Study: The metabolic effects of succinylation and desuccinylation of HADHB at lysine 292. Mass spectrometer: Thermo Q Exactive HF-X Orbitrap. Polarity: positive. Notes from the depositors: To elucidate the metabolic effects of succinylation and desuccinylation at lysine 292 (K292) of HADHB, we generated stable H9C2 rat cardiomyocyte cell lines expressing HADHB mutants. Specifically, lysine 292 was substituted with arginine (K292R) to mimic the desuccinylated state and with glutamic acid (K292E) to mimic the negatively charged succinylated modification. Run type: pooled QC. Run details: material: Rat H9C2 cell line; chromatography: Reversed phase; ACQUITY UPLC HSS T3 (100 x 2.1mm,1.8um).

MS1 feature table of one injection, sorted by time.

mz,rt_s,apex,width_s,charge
181.9297,45,3.7e6,13,-
762.4960,45,3.7e6,4,-
644.5844,45,2.9e6,4,-
468.7171,45,2.9e6,13,-
898.3630,45,2.8e6,3,-
592.6071,45,2.8e6,12,-
534.6487,45,2.8e6,5,-
568.6571,45,2.8e6,10,-
320.7699,45,2.7e6,4,-
614.5544,45,2.7e6,3,-
100.9174,45,2.7e6,9,-
350.9862,45,2.4e6,5,-
752.5038,45,2.4e6,4,-
461.7745,45,2.3e6,5,-
938.3705,45,2.1e6,3,-
290.7654,45,1.9e6,4,-
402.6886,45,1.4e6,3,-
508.6265,45,1.0e7,5,-
154.8800,45,9.7e6,5,-
566.5822,45,9.4e6,4,-
216.8335,45,8.4e6,4,-
622.5396,45,8.2e6,4,-
341.0286,45,7.4e6,5,-
784.4383,45,7.1e6,4,-
620.5420,45,7.1e6,3,-
624.5366,45,7.0e6,4,-
334.7481,45,6.9e6,4,-
610.5600,45,6.6e6,4,-
472.6947,45,6.6e6,4,-
648.5706,45,6.1e6,4,-
796.4177,45,5.7e6,3,-
299.0439,45,5.5e6,4,-
646.5739,45,5.4e6,4,-
285.9967,45,5.3e6,7,-
227.9441,45,4.4e6,9,-
586.6302,45,4.3e6,4,-
750.5132,45,4.3e6,3,-
684.4991,45,4.1e6,4,-
626.5316,45,3.7e6,4,-
560.5922,45,3.4e6,4,-
452.6623,45,3.4e6,4,-
462.6435,45,3.3e6,3,-
392.7517,45,3.3e6,5,-
516.9018,45,3.1e6,6,-
404.6860,45,2.9e6,3,-
343.0248,45,2.8e6,4,-
514.9018,45,2.8e6,7,-
286.7718,45,2.8e6,5,-
346.7272,45,2.5e6,3,-
287.9000,45,2.5e6,15,-
406.6815,45,2.5e6,3,-
394.7025,45,2.4e6,3,-
345.8590,45,2.3e6,9,-
379.0027,45,2.2e6,4,-
248.9993,45,2.2e6,15,-
158.8749,45,2.0e6,5,-
287.9930,45,1.8e6,3,-
434.7401,46,1.0e7,6,-
374.7796,46,1.0e7,6,-
271.9654,46,1.0e7,7,-
436.7375,46,7.0e6,7,-
398.9879,46,5.8e6,5,-
219.0265,46,5.6e6,7,-
474.6898,46,5.5e6,6,-
456.9442,46,5.0e6,6,-
530.6530,46,4.9e6,13,-
354.7777,46,4.6e6,7,-
400.9845,46,4.6e6,5,-
458.9428,46,4.6e6,6,-
329.9226,46,4.6e6,6,-
778.4523,46,4.3e6,4,-
447.8391,46,4.1e6,6,-
505.7995,46,3.8e6,4,-
332.7974,46,3.8e6,6,-
285.9032,46,3.6e6,8,-
331.9194,46,3.6e6,8,-
389.8795,46,3.5e6,7,-
142.0475,46,3.4e6,4,-
198.0854,46,3.3e6,6,-
844.4374,46,3.2e6,4,-
343.8618,46,3.1e6,7,-
221.9880,46,3.1e6,9,-
387.8828,46,3.0e6,13,-
337.9052,46,3.0e6,10,-
377.0054,46,2.9e6,6,-
403.8178,46,2.8e6,13,-
445.8419,46,2.7e6,4,-
339.9022,46,2.6e6,5,-
576.8533,46,2.6e6,4,-
449.8328,46,2.4e6,3,-
287.9379,46,2.1e6,5,-
185.9602,46,2.1e6,4,-
632.8193,46,2.1e6,3,-
507.7955,46,2.1e6,4,-
452.7096,46,2.0e6,4,-
266.0108,46,1.8e6,4,-
207.0587,46,1.7e6,7,-
394.7537,46,1.7e6,4,-
364.9163,46,1.7e6,5,-
214.0061,47,9.6e6,13,-
176.0405,47,9.2e6,4,-
265.1122,47,5.9e6,4,-
170.0327,47,5.6e6,4,-
244.0796,47,4.1e6,5,-
249.9833,47,3.8e6,6,-
170.0423,47,3.6e6,4,-
276.8352,47,3.6e6,7,-
279.9468,47,2.8e6,7,-
273.9625,47,2.7e6,10,-
401.8212,47,2.4e6,4,-
463.8103,47,2.1e6,4,-
318.9705,47,2.0e6,3,-
403.9093,47,1.5e6,6,-
281.9436,47,1.3e6,3,-
132.9871,48,1.0e7,4,-
114.0665,48,9.4e6,3,-
352.0554,48,8.4e6,3,-
374.0383,48,7.8e6,3,-
182.0812,48,7.7e6,3,-
231.9721,48,7.3e6,3,-
431.9944,48,4.3e6,3,-
218.1384,48,4.2e6,3,-
414.7547,48,2.8e6,13,-
401.9135,48,2.7e6,6,-
290.0850,48,2.1e6,3,-
330.0737,48,1.0e7,4,-
153.0771,48,9.4e6,5,-
197.0406,48,8.2e6,3,-
123.9719,48,7.5e6,14,-
86.0970,48,6.9e6,4,-
226.0447,48,6.0e6,3,-
224.9512,48,4.4e6,8,-
194.0220,48,4.3e6,3,-
159.0275,48,2.8e6,21,-
308.0901,48,2.2e6,4,-
139.1462,49,9.9e6,5,-
294.8417,49,8.4e6,14,-
134.0187,49,6.9e6,7,-
354.8000,49,6.1e6,14,-
352.8010,49,5.0e6,14,-
183.1100,49,4.7e6,5,-
173.0784,49,4.7e6,9,-
596.6933,49,4.6e6,7,-
364.8665,49,4.4e6,9,-
494.7624,49,4.0e6,4,-
214.0245,49,3.0e6,4,-
504.8235,49,2.9e6,3,-
180.9222,49,2.6e6,8,-
712.6136,49,2.5e6,7,-
450.8368,49,2.4e6,3,-
794.6120,49,2.0e6,4,-
246.8681,49,2.0e6,11,-
241.0682,49,1.5e6,4,-
202.9696,50,9.2e6,4,-
442.8757,50,9.2e6,4,-
274.9640,50,8.8e6,5,-
304.8904,50,8.4e6,7,-
217.0065,50,8.0e6,4,-
536.7443,50,7.8e6,7,-
444.8747,50,7.7e6,3,-
476.7893,50,7.6e6,9,-
299.0093,50,7.3e6,4,-
502.8311,50,6.8e6,4,-
351.0043,50,6.5e6,3,-
422.8228,50,6.4e6,7,-
560.7876,50,6.3e6,4,-
386.9159,50,6.2e6,6,-
408.9590,50,5.9e6,4,-
178.9247,50,5.3e6,11,-
412.7602,50,5.1e6,13,-
150.9770,50,5.0e6,4,-
262.9242,50,4.9e6,5,-
318.8866,50,4.5e6,7,-
376.8456,50,4.3e6,7,-
436.8037,50,4.1e6,4,-
328.9353,50,4.0e6,4,-
618.7485,50,3.8e6,6,-
284.9723,50,3.7e6,4,-
678.6998,50,3.6e6,4,-
434.8035,50,3.5e6,7,-
524.8780,50,3.3e6,4,-
558.7917,50,3.3e6,4,-
562.7859,50,3.2e6,4,-
320.8840,50,3.2e6,6,-
306.9059,50,3.1e6,5,-
378.8435,50,3.1e6,9,-
306.8890,50,3.0e6,7,-
276.9615,50,2.8e6,4,-
610.6723,50,2.4e6,13,-
582.8338,50,2.3e6,3,-
342.8200,50,2.1e6,13,-
616.7518,50,2.0e6,4,-
170.0612,50,2.0e6,5,-
492.7621,50,1.8e6,8,-
670.6283,50,1.8e6,7,-
182.9016,50,1.7e6,9,-
538.7404,51,6.3e6,10,-
480.7809,51,6.0e6,7,-
594.7045,51,5.3e6,7,-
500.8359,51,4.7e6,6,-
